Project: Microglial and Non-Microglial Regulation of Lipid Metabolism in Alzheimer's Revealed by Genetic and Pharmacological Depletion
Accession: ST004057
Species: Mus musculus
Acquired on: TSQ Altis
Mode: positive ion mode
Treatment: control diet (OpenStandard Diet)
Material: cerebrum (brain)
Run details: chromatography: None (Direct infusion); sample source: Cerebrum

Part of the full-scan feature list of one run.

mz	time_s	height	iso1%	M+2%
619.7	377	1.4e5	-	-
967.2	378	2.1e5	-	-
945.2	378	1.7e5	-	-
947.2	378	1.6e5	-	-
664.6	378	1.3e5	-	-
998.4	379	1.9e5	91	-
996.3	380	2.2e5	-	-
935.0	381	1.9e5	-	-
957.4	381	1.7e5	-	-
888.1	382	2.1e5	-	-
960.1	382	1.9e5	-	-
663.7	382	1.6e5	-	-
660.5	382	1.5e5	-	-
611.8	382	1.5e5	-	-
646.0	382	1.4e5	-	-
666.0	382	1.2e5	-	-
610.0	382	1.1e5	-	-
928.2	382	2.0e5	-	-
616.9	382	1.7e5	-	-
974.3	382	1.7e5	-	-
878.2	383	1.8e5	-	-
714.2	383	1.8e5	-	-
954.3	384	2.1e5	-	-
937.3	384	2.0e5	-	-
927.2	384	1.7e5	-	-
626.1	384	1.1e5	-	-
960.4	385	2.1e5	-	-
959.7	385	2.1e5	-	-
918.1	385	2.0e5	-	-
975.6	386	2.0e5	-	-
607.1	386	1.2e5	-	-
645.3	386	2.1e5	-	-
949.8	386	1.9e5	-	-
987.6	387	2.0e5	-	-
981.8	387	1.8e5	-	-
981.1	387	1.5e5	-	-
702.9	388	2.0e5	-	-
997.8	388	1.9e5	93	-
946.1	388	1.8e5	-	-
636.7	388	1.6e5	-	-
642.5	388	1.5e5	-	-
615.9	388	1.5e5	-	-
644.0	388	1.3e5	-	-
949.4	389	2.0e5	-	-
947.7	389	2.0e5	-	-
974.0	389	2.0e5	-	-
957.5	389	2.0e5	-	-
610.4	389	1.2e5	-	-
656.1	389	1.0e5	-	-
999.3	390	2.1e5	-	-
910.3	390	2.0e5	-	-
670.6	390	1.9e5	-	-
611.5	390	1.8e5	-	-
609.3	390	1.7e5	-	-
656.6	390	1.5e5	-	-
650.4	390	1.4e5	-	-
628.8	390	8.9e4	-	-
720.7	390	2.0e5	-	-
891.9	390	2.0e5	-	-
638.0	390	1.3e5	-	-
963.6	391	2.0e5	-	-
980.2	391	1.9e5	-	-
994.3	391	1.9e5	-	-
955.2	391	1.8e5	-	-
612.6	391	1.7e5	-	-
881.2	392	1.8e5	-	-
660.7	392	1.7e5	-	-
620.5	392	1.7e5	-	-
658.8	392	1.6e5	-	-
613.9	392	1.4e5	-	-
983.4	393	1.8e5	-	-
606.3	393	1.5e5	-	-
613.0	393	1.2e5	-	-
713.0	394	2.1e5	-	-
630.0	394	1.7e5	-	-
660.0	394	1.7e5	-	-
607.0	394	1.4e5	-	-
616.4	394	1.3e5	-	-
955.6	394	1.9e5	-	-
664.9	394	1.5e5	-	-
639.8	394	1.4e5	-	-
950.5	395	2.2e5	-	-
905.9	395	2.1e5	-	-
886.1	395	2.1e5	-	-
662.7	395	1.9e5	-	-
894.1	395	1.8e5	-	-
933.3	396	2.1e5	-	-
639.5	396	2.0e5	-	-
618.5	396	1.3e5	-	-
703.0	396	1.3e5	-	-
943.5	397	1.9e5	-	-
970.8	397	1.5e5	-	-
625.7	397	1.2e5	-	-
981.5	398	2.1e5	-	-
947.3	398	2.0e5	-	-
677.9	398	1.9e5	-	-
917.3	398	1.8e5	-	-
628.6	398	1.5e5	-	-
937.6	398	2.2e5	-	-
957.7	398	2.1e5	-	-
985.1	398	2.1e5	-	-
637.3	398	1.9e5	-	-
672.4	398	1.7e5	-	-
869.0	398	1.7e5	-	-
650.7	398	1.6e5	-	-
656.1	398	1.5e5	-	-
972.1	399	2.1e5	-	-
951.3	399	2.0e5	-	-
960.7	399	1.9e5	-	-
618.9	399	1.9e5	-	-
640.4	399	1.8e5	-	-
609.4	399	1.7e5	-	-
641.6	399	1.6e5	-	-
919.3	399	1.5e5	-	-
643.1	399	1.1e5	-	-
607.8	399	1.1e5	-	-
915.3	400	2.1e5	-	-
933.5	400	2.1e5	-	-
647.6	400	2.1e5	-	-
953.4	400	1.9e5	-	-
605.1	400	1.8e5	-	-
603.2	400	1.8e5	-	-
638.2	400	1.6e5	-	-
961.1	401	2.1e5	-	-
983.7	401	2.1e5	-	-
977.4	401	1.6e5	-	-
609.9	401	1.2e5	-	-
613.8	401	1.2e5	-	-
671.4	402	2.0e5	-	-
617.2	402	1.7e5	-	-
661.7	402	1.7e5	-	-
608.4	402	1.5e5	-	-
600.9	402	2.0e5	-	-
637.6	402	1.4e5	-	-
987.2	403	2.0e5	-	-
962.0	404	1.9e5	-	-
612.9	405	1.4e5	-	-
606.6	405	1.4e5	-	-
887.0	406	2.1e5	-	-
603.9	406	1.7e5	-	-
618.2	406	1.6e5	-	-
988.1	406	2.0e5	-	-
634.2	406	1.5e5	-	-
658.0	406	1.3e5	-	-
874.2	408	1.9e5	-	-
617.6	408	1.5e5	-	-
605.4	409	2.1e5	-	-
950.1	409	1.9e5	-	-
637.3	409	1.9e5	-	-
937.4	409	1.9e5	-	-
926.0	410	2.1e5	-	-
934.0	410	2.0e5	-	-
647.9	410	1.4e5	-	-
608.6	410	1.0e5	-	-
614.4	410	1.5e5	-	-
686.0	410	1.5e5	-	-
625.9	410	1.2e5	-	-
893.0	411	2.1e5	-	-
962.8	412	2.1e5	-	-
630.5	412	2.0e5	-	-
898.3	413	2.1e5	-	-
901.0	413	1.8e5	-	-
959.3	413	1.7e5	-	-
982.0	414	2.1e5	84	-
617.4	414	1.7e5	-	-
933.6	414	2.1e5	-	-
951.0	414	2.1e5	-	-
985.3	414	2.0e5	-	-
976.2	414	1.9e5	-	-
678.8	414	1.7e5	-	-
982.6	415	2.1e5	-	-
985.7	415	2.1e5	-	-
947.9	415	2.0e5	-	-
919.4	415	1.9e5	-	-
637.8	415	1.7e5	-	-
685.3	415	1.6e5	-	-
949.3	416	2.0e5	-	-
998.6	416	1.9e5	-	-
927.4	416	1.8e5	-	-
635.0	416	1.7e5	-	-
625.4	416	1.5e5	-	-
642.7	416	1.3e5	-	-
659.6	417	2.0e5	-	-
878.2	417	2.0e5	-	-
657.6	417	1.9e5	-	-
918.1	417	1.8e5	-	-
658.7	417	1.5e5	-	-
612.0	417	1.5e5	-	-
953.3	418	2.0e5	-	-
889.3	418	1.9e5	-	-
967.2	418	1.7e5	-	-
626.4	418	1.5e5	-	-
627.1	418	1.5e5	-	-
607.2	418	1.4e5	-	-
620.5	418	1.1e5	-	-
663.3	418	2.0e5	-	-
879.7	418	2.0e5	-	-
678.0	418	1.8e5	-	-
619.1	418	1.8e5	-	-
954.8	419	2.2e5	-	-
678.4	419	2.0e5	-	-
670.2	419	1.9e5	-	-
640.9	419	1.7e5	-	-
613.4	419	1.7e5	-	-
888.2	420	2.2e5	-	-
919.7	420	2.1e5	-	-
974.0	420	2.0e5	-	-
615.1	420	1.8e5	-	-
618.8	420	1.7e5	-	-
661.2	420	1.7e5	-	-
986.3	420	1.5e5	-	-
896.9	541	2.1e5	-	-
962.3	541	1.9e5	-	-
634.6	541	1.5e5	-	-
575.4	543	2.0e5	-	-
612.5	543	1.3e5	-	-
657.9	543	1.0e5	-	-
996.7	544	2.0e5	-	-
888.9	544	2.0e5	-	-
570.6	544	1.9e5	-	-
925.0	544	1.7e5	-	-
929.0	544	1.7e5	-	-
600.9	544	1.6e5	-	-
965.6	545	2.1e5	-	-
687.0	545	2.1e5	-	-
923.1	545	1.8e5	-	-
616.4	545	1.4e5	-	-
642.0	545	1.3e5	-	-
853.9	547	2.2e5	-	-
615.6	547	2.0e5	-	-
672.2	547	1.9e5	-	-
911.0	547	1.8e5	-	-
959.9	547	1.8e5	-	-
614.6	547	1.3e5	-	-
475.2	547	1.2e5	-	-
608.3	547	1.2e5	-	-
984.4	548	2.1e5	-	-
893.3	548	2.1e5	-	-
965.0	548	2.0e5	84	-
921.2	548	1.9e5	-	-
399.3	548	1.5e5	-	-
703.8	548	1.5e5	-	-
597.0	548	1.3e5	-	-
686.0	548	1.3e5	-	-
627.1	549	1.5e5	-	-
417.2	549	1.5e5	-	-
581.3	549	1.3e5	-	-
360.2	549	1.2e5	-	-
962.7	551	2.0e5	-	-
992.0	551	1.8e5	-	-
489.3	551	1.6e5	-	-
574.3	552	1.9e5	-	-
529.2	552	1.9e5	-	-
903.2	552	1.8e5	-	-
637.7	552	1.7e5	-	-
657.0	552	1.6e5	-	-
619.9	552	1.2e5	-	-
955.6	553	1.9e5	-	-
589.5	553	1.9e5	-	-
632.9	553	1.9e5	-	-
598.5	553	1.6e5	-	-
515.2	553	1.6e5	-	-
647.0	553	1.5e5	-	-
650.5	553	1.5e5	-	-
593.5	553	1.5e5	-	-
567.3	553	1.3e5	-	-
510.0	553	1.2e5	-	-
422.2	553	1.2e5	-	-
452.1	553	1.1e5	-	-
460.3	553	1.1e5	-	-
440.2	553	1.0e5	-	-
522.3	553	1.0e5	-	-
875.8	554	2.0e5	-	-
935.9	554	1.8e5	-	-
395.2	554	1.4e5	-	-
457.1	554	1.4e5	-	-
636.4	554	1.2e5	-	-
594.4	554	1.1e5	-	-
438.1	554	1.1e5	-	-
454.1	554	9.4e4	-	-
986.8	556	2.0e5	-	-
947.6	556	1.7e5	-	-
560.2	556	1.7e5	-	-
611.6	556	1.4e5	-	-
662.6	557	2.1e5	-	-
905.1	557	2.0e5	-	-
937.8	557	1.9e5	-	-
940.2	557	1.9e5	-	-
487.2	557	1.8e5	-	-
983.2	557	1.4e5	-	-
963.9	558	1.9e5	-	-
641.9	558	1.5e5	-	-
495.2	558	1.1e5	-	-
958.9	560	2.0e5	-	-
713.7	560	1.8e5	-	-
659.4	560	1.6e5	-	-
582.5	560	1.0e5	-	-
577.4	561	1.7e5	-	-
893.0	561	1.6e5	-	-
449.2	561	1.6e5	-	-
398.2	561	1.5e5	-	-
954.3	562	2.0e5	-	-
873.4	562	1.9e5	-	-
678.4	562	1.9e5	-	-
963.2	562	1.9e5	-	-
407.2	562	1.8e5	-	-
545.4	562	1.8e5	-	-
910.3	562	1.7e5	-	-
541.1	562	1.5e5	-	-
448.3	562	1.3e5	-	-
429.2	562	1.2e5	-	-
481.1	562	1.2e5	-	-
907.5	564	2.1e5	-	-
413.1	564	1.8e5	-	-
437.2	564	1.8e5	-	-
401.1	564	1.5e5	-	-
493.1	564	1.3e5	-	-
658.4	564	1.3e5	-	-
607.0	564	1.1e5	-	-
520.4	564	9.7e4	-	-
979.3	565	2.1e5	-	-
931.7	565	2.1e5	-	-
923.6	565	2.1e5	-	-
992.4	565	2.0e5	-	-
685.6	565	1.7e5	-	-
909.0	565	1.7e5	-	-
616.4	566	1.8e5	-	-
594.9	566	1.8e5	-	-
385.0	566	1.6e5	-	-
989.6	567	2.1e5	-	-
874.0	567	2.0e5	-	-
587.4	567	1.6e5	-	-
986.2	567	1.6e5	-	-
663.3	567	1.6e5	-	-
419.2	567	1.6e5	-	-
392.2	567	1.2e5	-	-
920.8	569	2.1e5	-	-
998.9	569	2.0e5	-	-
666.5	569	1.3e5	-	-
703.6	570	1.9e5	-	-
948.1	570	1.8e5	-	-
643.6	570	1.5e5	-	-
612.4	570	1.4e5	-	-
644.5	570	1.4e5	-	-
576.4	570	1.2e5	-	-
614.5	570	1.2e5	-	-
927.7	571	2.0e5	-	-
565.3	573	2.1e5	-	-
934.0	573	2.1e5	-	-
545.5	573	1.8e5	-	-
422.2	573	1.4e5	-	-
640.4	573	1.3e5	-	-
564.4	573	1.2e5	-	-
966.4	574	2.0e5	-	-
893.4	574	1.8e5	-	-
672.1	574	1.6e5	-	-
427.2	574	1.5e5	-	-
557.4	574	1.4e5	-	-
665.8	574	1.2e5	-	-
457.1	574	1.2e5	-	-
926.6	575	2.2e5	-	-
944.2	575	2.1e5	-	-
532.2	575	2.1e5	-	-
924.7	575	2.1e5	-	-
613.6	575	2.0e5	-	-
937.9	575	2.0e5	-	-
617.4	575	1.8e5	-	-
659.8	575	1.7e5	-	-
426.3	575	1.7e5	-	-
546.3	575	1.7e5	-	-
538.3	575	1.6e5	-	-
605.1	575	1.6e5	-	-
483.2	575	1.5e5	-	-
619.5	577	1.5e5	-	-
585.0	577	1.3e5	-	-
930.0	578	2.0e5	-	-
661.2	578	1.5e5	-	-
441.2	578	1.4e5	-	-
578.4	578	1.3e5	-	-
626.6	578	1.3e5	-	-
988.1	579	1.8e5	-	-
946.3	579	1.8e5	-	-
628.5	579	1.7e5	-	-
431.2	579	1.7e5	-	-
618.9	579	1.6e5	-	-
664.6	579	1.6e5	-	-
616.3	579	1.5e5	-	-
650.6	579	1.2e5	-	-
907.9	580	1.9e5	-	-
971.7	580	1.8e5	-	-
995.4	582	2.1e5	-	-
983.3	582	2.0e5	-	-
445.2	582	2.0e5	-	-
949.6	582	1.9e5	-	-
917.1	582	1.9e5	-	-
469.2	582	1.7e5	-	-
969.3	582	1.6e5	-	-
597.9	582	1.5e5	-	-
729.0	583	2.2e5	-	-
720.2	583	1.9e5	-	-
